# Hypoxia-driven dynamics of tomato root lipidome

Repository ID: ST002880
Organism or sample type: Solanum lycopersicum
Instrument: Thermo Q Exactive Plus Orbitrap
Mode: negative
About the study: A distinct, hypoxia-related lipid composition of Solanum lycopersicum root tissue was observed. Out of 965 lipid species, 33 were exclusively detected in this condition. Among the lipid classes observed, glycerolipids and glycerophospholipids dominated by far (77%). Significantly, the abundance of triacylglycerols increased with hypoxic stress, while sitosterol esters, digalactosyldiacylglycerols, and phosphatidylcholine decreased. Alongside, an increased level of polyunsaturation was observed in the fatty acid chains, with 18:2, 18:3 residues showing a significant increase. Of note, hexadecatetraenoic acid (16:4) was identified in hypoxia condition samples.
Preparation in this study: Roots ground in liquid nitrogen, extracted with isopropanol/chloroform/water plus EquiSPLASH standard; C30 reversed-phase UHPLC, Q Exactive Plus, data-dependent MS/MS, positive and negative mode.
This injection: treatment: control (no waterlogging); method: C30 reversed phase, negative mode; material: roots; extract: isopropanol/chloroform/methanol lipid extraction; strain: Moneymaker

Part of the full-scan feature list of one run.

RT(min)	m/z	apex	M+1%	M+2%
22.15	216.8791	1.4e5	-	-
22.15	585.5253	1.1e5	52	-
22.15	115.8788	1.1e5	-	-
22.15	271.0161	8.8e4	-	-
22.17	100.9245	3.4e5	-	-
22.17	146.9265	1.5e5	-	-
22.17	182.9877	1.3e5	-	-
22.17	930.7256	7.9e4	-	-
22.17	118.9314	7.5e4	-	-
22.17	148.9379	6.6e4	-	-
22.18	118.9351	1.5e5	-	-
22.18	115.9603	9.5e4	-	-
22.18	159.0401	8.7e4	-	-
22.18	115.9227	7.9e4	-	-
22.18	190.8875	7.3e4	-	-
22.18	158.9109	6.9e4	-	-
22.19	336.8556	1.2e5	-	-
22.19	115.9236	1.1e5	-	-
22.19	333.8559	8.4e4	-	-
22.19	115.8798	8.0e4	-	-
22.19	144.9282	8.0e4	-	-
22.19	218.8774	7.4e4	-	-
22.19	128.9273	6.9e4	-	-
22.19	160.8915	6.8e4	-	-
22.19	335.8560	6.6e4	-	-
22.20	259.9006	2.6e5	-	-
22.20	219.8781	1.4e5	-	-
22.20	256.9062	1.2e5	-	-
22.20	201.8583	1.1e5	-	-
22.20	101.9227	1.0e5	-	-
22.20	334.8546	1.0e5	-	-
22.20	158.9677	9.7e4	-	-
22.20	199.8504	9.4e4	25	-
22.20	330.8569	8.7e4	-	-
22.20	338.8575	6.4e4	-	-
22.22	200.8582	4.3e5	-	-
22.22	101.9323	4.2e5	-	-
22.22	160.9173	4.1e5	-	-
22.22	213.9101	3.0e5	13	-
22.22	146.9205	2.8e5	-	-
